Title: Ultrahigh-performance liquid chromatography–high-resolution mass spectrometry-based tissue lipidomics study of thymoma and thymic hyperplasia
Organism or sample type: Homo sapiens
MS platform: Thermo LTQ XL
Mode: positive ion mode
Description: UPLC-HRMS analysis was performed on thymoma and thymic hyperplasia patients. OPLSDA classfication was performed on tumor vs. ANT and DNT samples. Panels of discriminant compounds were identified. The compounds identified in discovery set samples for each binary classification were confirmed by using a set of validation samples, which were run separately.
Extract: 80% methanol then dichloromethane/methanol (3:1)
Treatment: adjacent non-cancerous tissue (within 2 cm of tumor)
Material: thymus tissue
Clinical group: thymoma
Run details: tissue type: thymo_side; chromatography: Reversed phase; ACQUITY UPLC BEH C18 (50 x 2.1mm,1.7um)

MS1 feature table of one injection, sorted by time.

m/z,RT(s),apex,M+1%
123.091,234,5.1e3,-
196.760,235,4.1e3,-
115.122,237,6.8e4,-
184.180,237,1.7e4,-
100.075,237,7.1e3,-
304.299,237,4.9e3,20
111.091,238,6.3e4,-
151.061,238,6.2e3,-
141.138,239,1.1e4,-
196.758,239,4.3e3,-
670.465,240,5.1e4,33
114.110,240,4.4e3,-
530.345,241,1.8e4,-
144.101,241,1.1e4,-
460.267,241,8.7e3,-
726.527,241,6.4e3,54
798.561,241,4.4e3,55
167.154,241,4.2e3,-
331.339,241,4.0e3,-
600.553,241,3.5e3,37
132.101,244,7.0e4,-
121.122,244,6.6e4,-
358.367,244,2.5e4,17
804.260,244,1.5e4,57
776.577,244,3.8e3,55
145.169,245,6.1e4,-
139.122,245,3.1e4,-
776.229,245,2.6e4,47
624.601,245,3.8e3,-
402.392,245,3.5e3,-
102.125,246,5.2e3,-
775.563,246,3.1e3,-
111.091,247,5.7e4,-
196.764,250,4.9e3,-
530.440,250,3.4e3,29
314.268,250,2.7e3,-
447.381,251,3.2e4,-
774.561,251,6.5e3,-
469.363,251,4.9e3,31
464.407,251,3.2e3,-
915.737,251,3.0e3,-
893.754,252,3.9e3,70
816.571,253,3.0e3,54
196.765,254,5.1e3,-
431.339,254,3.6e3,-
121.122,256,6.8e4,-
504.439,256,6.6e4,21
453.331,256,3.8e3,-
532.469,256,3.7e3,34
115.122,258,6.1e4,-
818.586,258,6.6e3,59
492.402,258,3.8e3,39
150.112,259,3.3e3,-
196.771,260,4.8e3,-
149.128,260,3.0e3,-
802.593,261,1.5e4,50
103.111,261,1.4e4,-
431.341,262,4.7e3,-
512.447,263,8.4e3,36
388.392,263,4.6e3,-
572.558,263,3.4e3,-
513.561,263,3.0e3,-
512.438,264,8.1e3,37
528.532,264,7.0e3,32
198.648,264,4.8e3,-
411.429,264,4.8e3,-
513.548,264,4.6e3,-
196.760,264,2.7e3,-
800.576,265,1.6e4,46
196.766,265,8.1e3,-
794.585,265,3.5e3,-
513.518,266,3.2e4,12
366.372,266,1.4e4,19
705.720,266,9.6e3,51
128.127,266,8.7e3,-
128.378,266,3.5e3,-
512.281,266,2.9e3,139
385.414,267,6.1e3,30
513.467,267,4.8e3,-
198.650,267,4.2e3,-
512.523,268,4.4e4,51
340.356,268,3.0e4,20
512.476,268,2.7e4,34
679.705,268,1.9e4,42
196.768,268,7.5e3,-
512.403,268,5.6e3,-
357.382,268,4.4e3,-
824.575,268,3.5e3,55
590.304,268,3.4e3,-
112.094,268,3.3e3,-
116.125,268,3.3e3,-
236.112,268,3.0e3,-
516.379,268,2.8e3,-
228.195,269,3.4e3,-
198.646,271,5.3e3,-
112.050,271,3.1e3,-
145.169,272,6.8e4,-
111.091,272,5.6e4,-
116.143,272,3.6e4,-
182.164,272,8.5e3,-
826.591,272,6.3e3,54
513.487,272,5.4e3,-
161.070,275,2.9e3,-
196.762,276,5.8e3,-
115.122,277,6.3e4,-
802.592,277,1.7e4,38
146.173,277,3.3e3,-
431.382,278,3.1e3,-
212.149,280,7.8e3,-
159.149,280,4.9e3,-
167.154,280,3.5e3,-
457.434,280,3.4e3,-
698.495,282,5.4e3,51
670.238,283,6.5e3,45
132.101,284,6.7e4,-
496.506,285,9.0e3,26
544.429,286,7.2e3,36
800.576,287,1.5e4,43
726.528,287,4.3e3,53
572.486,289,4.8e4,22
521.379,289,1.4e4,27
537.353,289,6.3e3,30
545.473,289,4.5e3,-
528.496,289,4.3e3,35
600.517,290,3.2e3,-
574.423,290,2.8e3,-
544.488,291,4.2e3,-
463.148,291,3.4e3,-
198.655,291,3.3e3,-
210.196,292,3.0e3,-
628.585,293,5.1e3,45
984.731,293,2.8e3,71
686.181,294,6.3e4,52
548.516,294,4.0e3,-
132.101,295,6.8e4,-
111.091,295,5.4e4,-
826.592,295,6.1e3,-
715.211,295,5.0e3,-
125.070,297,5.7e3,-
196.766,297,5.6e3,-
198.653,297,3.6e3,-
614.595,297,3.2e3,-
907.257,297,3.0e3,-
132.101,299,7.0e4,-
675.542,299,5.1e4,29
145.169,300,7.1e4,-
111.091,300,5.5e4,-
652.632,300,4.2e3,49
698.179,300,2.8e3,-
115.122,301,6.2e4,-
686.553,301,5.5e3,50
547.517,301,4.9e3,-
658.621,301,4.0e3,-
680.542,301,2.8e3,-
195.122,302,1.4e4,-
940.705,302,9.1e3,47
714.210,302,8.1e3,-
416.371,302,4.5e3,-
125.107,304,2.6e4,-
126.054,304,8.6e3,-
464.371,304,5.3e3,-
652.548,304,3.5e3,-
141.113,305,1.4e4,-
680.580,305,3.7e3,50
128.070,305,3.6e3,-
584.559,306,6.9e4,22
526.517,308,3.6e4,28
143.154,308,1.7e4,-
626.213,308,1.3e4,33
654.244,309,5.9e3,56
118.122,309,3.9e3,-
678.563,309,3.8e3,44
144.065,311,3.4e3,-
196.759,312,4.7e3,-
830.564,312,3.3e3,70
123.055,316,3.9e4,-
100.111,316,2.2e4,-
896.678,316,1.4e4,47
103.122,316,1.2e4,-
196.762,316,5.1e3,-
198.653,316,3.7e3,-
352.247,316,2.8e3,-
115.122,318,6.3e4,-
116.143,318,4.1e4,-
325.219,318,5.0e3,-
754.558,320,3.8e3,42
698.497,321,2.9e4,34
850.248,322,1.6e4,61
879.279,322,8.0e3,55
878.278,322,7.7e3,-
102.129,322,6.0e3,-
228.149,322,4.6e3,-
159.149,322,4.4e3,-
1153.716,326,7.6e3,68
194.117,326,5.5e3,-
196.763,326,5.0e3,-
150.112,327,7.0e3,-
536.502,328,6.2e4,17
730.536,328,2.7e4,41
826.592,328,8.7e3,54
